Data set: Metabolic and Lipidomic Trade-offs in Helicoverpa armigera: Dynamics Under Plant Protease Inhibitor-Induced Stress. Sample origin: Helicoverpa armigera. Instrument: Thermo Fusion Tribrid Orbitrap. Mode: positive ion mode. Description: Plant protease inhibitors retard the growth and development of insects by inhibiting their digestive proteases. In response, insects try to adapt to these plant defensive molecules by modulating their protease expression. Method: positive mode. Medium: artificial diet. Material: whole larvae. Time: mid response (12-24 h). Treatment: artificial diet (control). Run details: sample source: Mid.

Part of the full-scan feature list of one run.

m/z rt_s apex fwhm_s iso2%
666.6397 853 8.4e5 12 -
887.7108 853 7.5e5 7 -
616.5668 853 2.3e5 7 -
724.6824 853 1.8e5 7 -
930.8126 855 1.1e6 14 -
1054.2968 855 3.9e5 7 -
913.7248 855 3.6e5 5 -
947.8475 855 2.9e5 11 -
949.7843 855 1.8e5 9 -
939.7351 855 1.7e5 21 -
908.7719 855 1.3e5 11 -
830.6637 855 1.3e5 7 -
965.7356 855 1.0e5 14 -
920.7701 858 6.6e5 9 -
211.1839 858 4.0e5 14 -
917.6999 860 1.0e6 14 -
203.0853 860 5.3e5 22 -
333.2995 860 3.8e5 14 -
827.7082 860 3.7e5 12 -
319.2841 862 3.1e5 78 -
217.6900 864 3.0e5 10 -
224.4450 865 9.3e5 14 -
217.6873 865 3.9e5 14 -
1000.8181 865 3.8e5 12 -
896.6741 867 9.9e5 10 -
202.0776 867 9.8e5 15 -
959.7892 867 9.1e5 12 -
958.7855 867 8.9e5 14 -
1034.8500 867 7.4e5 12 -
937.7992 867 5.4e5 12 -
754.6923 867 3.9e5 17 -
932.8267 869 1.0e6 10 -
969.7135 869 8.1e5 19 -
880.7961 869 8.0e5 19 -
784.5850 869 5.5e5 7 -
825.6946 872 9.1e5 12 -
218.4415 877 1.1e6 14 -
890.8452 877 1.0e6 12 -
960.8014 877 9.9e5 14 -
961.8036 877 9.7e5 14 -
218.4449 877 7.9e5 14 -
224.9488 877 7.9e5 14 -
880.4687 877 7.7e5 14 -
855.7429 877 6.8e5 14 -
939.8159 877 5.3e5 14 -
221.4074 877 4.0e5 12 -
903.7996 879 1.0e6 12 -
898.7035 879 9.8e5 10 -
934.7852 879 7.7e5 14 -
881.4828 879 4.5e5 14 -
865.1740 881 8.5e5 14 -
1036.8654 883 3.7e5 14 -
972.8593 886 1.0e6 14 -
782.7230 886 5.2e5 9 -
874.8647 891 8.3e5 15 -
905.8153 891 5.7e5 12 -
937.8046 893 8.1e5 14 -
936.8011 893 8.0e5 20 -
852.7822 893 7.4e5 14 -
576.5067 893 7.3e5 14 -
1012.8656 893 4.1e5 14 -
212.1915 893 2.9e5 17 -
218.6982 894 1.0e6 15 -
218.9453 894 9.9e5 14 -
225.2020 894 6.4e5 15 -
225.4492 894 6.2e5 15 -
218.9488 894 5.9e5 15 -
225.1985 896 1.0e6 19 -
882.5089 896 9.0e5 12 -
867.1634 896 8.2e5 12 -
962.8182 896 6.2e5 14 -
908.8713 896 6.0e5 8 -
868.1534 896 4.3e5 10 -
225.4527 896 4.2e5 17 -
857.7608 896 3.2e5 17 -
218.8204 896 2.2e5 12 -
900.7327 898 1.1e6 14 -
810.7549 900 1.1e6 9 -
975.8771 900 7.4e5 17 -
893.7570 900 4.8e5 9 -
853.7257 901 8.1e5 17 -
974.8753 901 7.5e5 17 -
949.8627 901 5.1e5 19 -
1000.8912 903 1.1e6 9 -
941.8341 905 3.8e5 15 -
551.5035 906 2.3e5 17 -
526.4313 906 1.7e5 28 -
219.1986 908 9.7e5 15 -
225.7024 908 6.4e5 17 -
219.4492 908 6.2e5 14 -
219.2021 908 5.7e5 14 -
938.8173 908 5.5e5 14 -
964.8341 908 4.0e5 15 -
219.4527 908 3.9e5 14 -
225.7059 908 3.7e5 14 -
225.9566 908 3.0e5 14 -
988.8920 908 2.7e5 15 -
1014.8826 908 2.5e5 15 -
212.6979 908 2.2e5 15 -
876.8661 910 9.4e5 14 -
876.8797 910 5.7e5 15 -
884.5491 910 2.9e5 14 -
869.1524 910 2.1e5 15 -
902.7342 912 4.6e5 14 -
225.9532 912 3.5e5 14 -
850.7376 913 5.5e5 9 -
876.7074 913 5.0e5 15 -
976.8892 915 7.4e5 17 -
933.7886 915 5.6e5 15 -
845.6834 915 1.6e5 17 -
976.7610 915 1.6e5 21 -
895.7742 917 3.6e5 10 -
884.8055 917 2.7e5 22 -
990.9046 922 1.7e5 17 -
570.4573 922 9.6e4 19 -
968.8626 924 7.1e5 14 -
885.7786 924 6.4e5 23 -
887.8260 924 5.2e5 19 -
860.7717 924 2.5e5 7 -
226.2098 924 2.5e5 14 -
909.8460 924 2.4e5 12 -
579.5348 924 2.1e5 14 -
226.4570 924 2.0e5 12 -
964.8900 924 1.8e5 14 -
226.4604 924 1.8e5 10 -
869.7561 924 1.4e5 26 -
878.7644 925 9.5e5 16 -
904.7633 925 4.8e5 14 -
226.2062 925 3.6e5 17 -
219.7024 925 2.9e5 21 -
1179.0270 925 2.9e5 16 -
804.7796 925 2.1e5 12 -
1042.9123 925 1.7e5 16 -
219.9533 925 1.5e5 14 -
232.7103 925 1.2e5 12 -
923.7483 925 1.0e5 18 -
878.8563 927 6.8e5 26 -
605.5503 927 3.6e5 14 -
951.7574 927 2.1e5 16 -
312.1650 927 1.3e5 27 -
219.9565 927 1.0e5 14 -
1004.9199 929 5.9e5 16 29
904.8741 929 4.6e5 10 -
1153.0090 929 3.3e5 12 -
1016.9221 929 1.8e5 24 -
1058.9682 929 1.3e5 11 -
232.9614 929 9.2e4 12 -
232.9643 929 8.3e4 12 -
886.8227 931 7.1e5 21 -
978.9070 931 2.6e5 18 -
1087.0004 931 1.9e5 11 -
1030.9390 931 1.6e5 12 -
860.8052 931 1.6e5 25 -
1126.9937 931 1.5e5 12 -
339.3447 931 1.5e5 139 -
899.7480 931 1.2e5 14 -
1060.9844 931 1.0e5 16 -
912.8365 932 3.6e5 11 -
977.7753 932 3.0e5 16 -
926.7669 932 1.1e5 12 -
1045.7623 932 8.6e4 12 -
800.6526 932 7.4e4 12 -
961.8199 934 8.4e5 14 -
867.8210 934 5.8e5 11 -
844.6800 934 2.6e5 52 -
847.7608 934 1.3e5 9 -
904.7496 934 1.1e5 13 -
614.4837 934 8.2e4 15 -
873.7056 934 7.4e4 15 -
923.8046 936 6.3e5 12 -
897.7903 936 3.8e5 9 -
949.8193 936 3.0e5 11 -
857.7583 936 2.6e5 9 -
856.8120 936 1.5e5 7 -
992.9205 936 8.6e4 7 -
888.8381 938 6.6e5 20 -
975.8349 938 4.0e5 11 -
1181.0410 938 3.1e5 17 -
1101.0148 938 1.0e5 11 -
1185.9968 938 6.1e4 19 -
1155.0257 939 4.1e5 17 -
915.8571 939 2.9e5 22 -
862.8222 939 2.7e5 15 -
996.8960 939 1.9e5 17 -
979.7879 939 1.4e5 13 -
842.6633 939 1.2e5 31 -
836.8072 939 8.2e4 9 -
892.6770 939 7.4e4 33 -
828.6842 939 6.5e4 24 -
354.3361 939 6.4e4 29 -
1160.9850 939 5.8e4 17 -
353.2681 939 5.5e4 22 -
293.2472 939 4.8e4 17 -
1005.8051 941 1.6e5 13 -
932.9354 941 1.4e5 11 -
994.8795 941 1.1e5 13 -
226.7101 941 6.6e4 13 -
383.3305 941 5.2e4 52 -
1089.0131 943 1.3e5 22 -
233.2141 943 1.2e5 15 -
933.7943 943 1.1e5 10 -
1018.9366 943 1.0e5 17 -
233.2178 943 8.5e4 13 -
424.3630 943 7.7e4 112 -
239.7180 943 7.2e4 11 -
1096.9600 943 6.8e4 13 -
1044.9257 943 6.4e4 15 -
239.7217 943 4.6e4 13 -
1011.9110 945 8.9e5 19 17
1010.9114 945 7.9e5 19 -
914.8533 945 5.5e5 20 -
932.8080 945 3.6e5 15 -
958.8212 945 2.4e5 13 -
1129.0099 945 2.0e5 17 -
932.7930 945 1.2e5 17 -
958.8054 945 8.9e4 15 -
233.4649 945 7.4e4 17 -
872.5428 945 5.4e4 22 -
996.7815 945 4.4e4 13 -
883.8428 947 1.4e5 15 -
927.7783 947 1.4e5 20 30
1007.9401 947 8.1e4 11 -
1057.8376 947 8.0e4 11 -
1058.9690 947 6.5e4 11 -
843.6672 947 5.5e4 33 -
858.6948 947 4.3e4 43 -
832.8116 949 2.5e5 15 -
953.7945 949 1.7e5 19 -
896.8551 949 1.2e5 13 -
1032.9524 949 9.6e4 22 -
1015.8669 949 6.7e4 17 -
1032.8258 949 5.5e4 21 -
920.8112 949 4.5e4 9 -
925.8201 951 5.5e5 13 21
1183.0541 951 1.9e5 22 -
979.8105 951 9.8e4 19 -
1005.8267 951 8.0e4 8 -
951.8352 953 1.1e6 13 -
1157.0399 953 2.1e5 19 43
1131.0251 953 1.5e5 13 37
1025.9242 953 1.1e5 15 -
858.8271 953 1.1e5 15 -
972.8358 953 8.9e4 13 -
1188.0107 953 6.8e4 9 -
1024.9267 953 6.7e4 41 -
802.6685 953 4.9e4 37 -
993.8248 953 4.6e4 13 -
890.8532 954 2.9e5 15 22
1003.8662 954 2.1e5 11 -
967.8100 954 1.1e5 9 -
864.8380 954 9.0e4 11 -
1161.9961 954 5.9e4 17 -
800.6526 954 4.9e4 28 -
916.8689 956 3.8e5 17 -
921.8242 956 5.8e4 17 -
895.8085 956 4.5e4 20 -
955.8107 958 1.4e5 20 -
512.4156 958 6.8e4 136 -
844.7391 958 5.8e4 44 -
915.8241 958 5.6e4 17 -
1072.9590 958 5.2e4 13 -
377.3259 958 4.9e4 62 -
1105.0096 958 4.4e4 9 -
861.7745 958 4.4e4 15 -
821.7415 958 4.3e4 11 -
910.8711 960 3.7e5 15 -
1098.9741 960 1.1e5 13 27
1033.8371 960 9.9e4 13 -
1060.8564 960 9.6e4 11 -
240.2219 960 7.6e4 13 -
240.4726 960 5.1e4 13 -
246.7258 960 4.8e4 11 -
240.2258 960 4.5e4 13 -
1050.8291 960 4.2e4 7 -
1127.8412 960 4.2e4 13 -
960.9537 962 1.6e5 17 -
1039.9423 962 1.4e5 17 -
1017.8815 964 3.1e5 22 -
981.8249 964 2.4e5 18 -
1007.8432 964 1.8e5 20 -
279.0931 964 5.6e4 132 -
1101.8254 964 4.6e4 11 -
1038.9431 965 1.0e5 18 -
953.8510 967 9.0e5 13 21
860.8432 967 1.8e5 15 -
1186.0764 967 8.0e4 15 -
1160.0606 967 7.1e4 17 -
556.4419 967 5.7e4 134 -
1134.0448 967 4.8e4 13 -
925.7975 967 4.6e4 70 -
979.8662 969 1.1e6 15 -
923.8834 969 4.7e5 13 11
995.8417 969 5.7e4 18 -
1005.8819 971 4.0e5 13 -
969.8256 971 8.8e4 11 -
1026.9426 973 2.5e5 18 45
384.3469 973 1.8e5 142 -
1127.0626 973 5.4e4 15 -
1031.8975 973 4.5e4 15 -
447.3466 973 4.3e4 116 -
338.3414 975 5.0e5 147 -
918.8844 975 7.4e4 15 -
944.8998 975 4.8e4 13 -
1066.9751 976 4.5e4 20 -
1061.8693 976 4.2e4 11 -
938.9027 978 2.1e5 13 -
353.2320 978 1.0e5 132 -
340.3571 978 5.3e4 123 -
1019.8976 980 4.8e5 17 -
983.8409 980 2.2e5 17 24
1009.8564 980 1.7e5 18 -
391.2840 980 1.5e5 118 -
428.3844 980 1.3e5 132 -
1045.9139 980 1.3e5 15 -
496.4207 980 6.2e4 110 -
538.5387 980 5.3e4 119 -
1040.9581 982 5.9e5 15 -
371.3153 982 4.8e4 104 -
548.5037 986 5.7e4 107 -
981.8821 988 4.2e5 15 25
1028.9585 988 3.3e5 15 -
1007.8976 988 2.9e5 17 -
888.8748 988 1.1e5 11 -
1033.9129 988 5.8e4 17 -
997.8563 988 4.8e4 13 -
672.7773 988 4.6e4 99 -
927.8129 988 4.4e4 79 -
1054.9741 989 1.3e5 15 -
342.8685 991 4.1e4 92 -
1051.0001 993 4.5e4 13 -
1011.8730 997 6.5e4 18 39
1195.1247 997 6.1e4 15 -
995.8975 999 5.5e5 15 25
1021.9133 999 4.0e5 17 -
901.7257 999 7.4e4 97 -
1042.9738 1000 6.5e5 13 -
1047.9292 1000 1.9e5 15 -
276.1955 1000 4.3e4 119 -
1068.9896 1002 1.9e5 15 -
872.7107 1004 5.8e5 48 -
406.3289 1004 3.3e5 95 -
604.7897 1004 5.5e4 77 -
400.8271 1004 4.2e4 90 -
903.7411 1006 1.4e5 101 -
410.8559 1006 1.3e5 93 -
853.7260 1006 5.3e4 99 -
1004.9582 1008 3.4e5 15 27
890.8900 1008 3.0e5 13 23
1009.9135 1008 1.0e5 17 30
1030.9741 1010 2.3e5 17 -
565.5666 1010 1.6e5 118 -
1056.9896 1010 1.4e5 18 -
1083.0052 1010 1.4e5 15 -
1035.9292 1010 5.8e4 20 -
1087.9608 1010 5.1e4 13 -
1061.9449 1010 4.3e4 22 -
877.7256 1013 1.6e5 103 -
880.7453 1013 1.5e5 112 -
810.7497 1013 5.0e4 90 -
1098.0242 1015 1.1e5 26 -
1101.9760 1015 4.3e4 24 -
566.5701 1019 6.4e4 127 -
1018.9738 1021 5.6e5 15 24
1044.9896 1021 3.1e5 18 32
1023.9292 1021 1.3e5 15 33
1049.9448 1021 9.5e4 20 -
1071.0055 1022 1.9e5 18 -
593.5980 1022 6.8e4 127 -
1075.9603 1022 5.6e4 15 -
685.4358 1024 1.5e5 82 -
898.7269 1024 1.3e5 48 -
614.8184 1024 1.3e5 97 -
478.8434 1024 9.7e4 95 -
548.8279 1024 7.7e4 93 -
742.7617 1024 5.6e4 84 -
1097.0210 1026 1.5e5 26 -
616.8154 1026 8.7e4 97 -
412.8530 1026 8.2e4 95 -
407.3321 1026 8.0e4 95 -
740.7647 1026 5.0e4 86 -
846.6955 1026 4.4e4 53 -
707.4913 1028 1.4e5 90 -
606.7866 1028 4.6e4 92 -
1059.0055 1030 1.9e5 18 34
1085.0210 1030 1.4e5 16 -
1063.9608 1030 5.3e4 16 -
1089.9767 1030 4.7e4 15 -
437.8749 1030 4.2e4 97 -
1111.0369 1032 1.4e5 16 -
1032.9900 1032 7.5e4 18 33
674.7741 1032 4.8e4 93 -
419.3154 1032 4.4e4 90 -
641.8374 1032 4.3e4 95 -
1100.0401 1033 9.1e4 27 -
413.2660 1039 1.4e5 88 -
537.5353 1039 1.3e5 119 -
1099.0361 1039 1.1e5 27 -
354.8944 1039 6.3e4 96 -
1125.0528 1039 4.7e4 18 44
1101.0435 1039 4.1e4 31 -
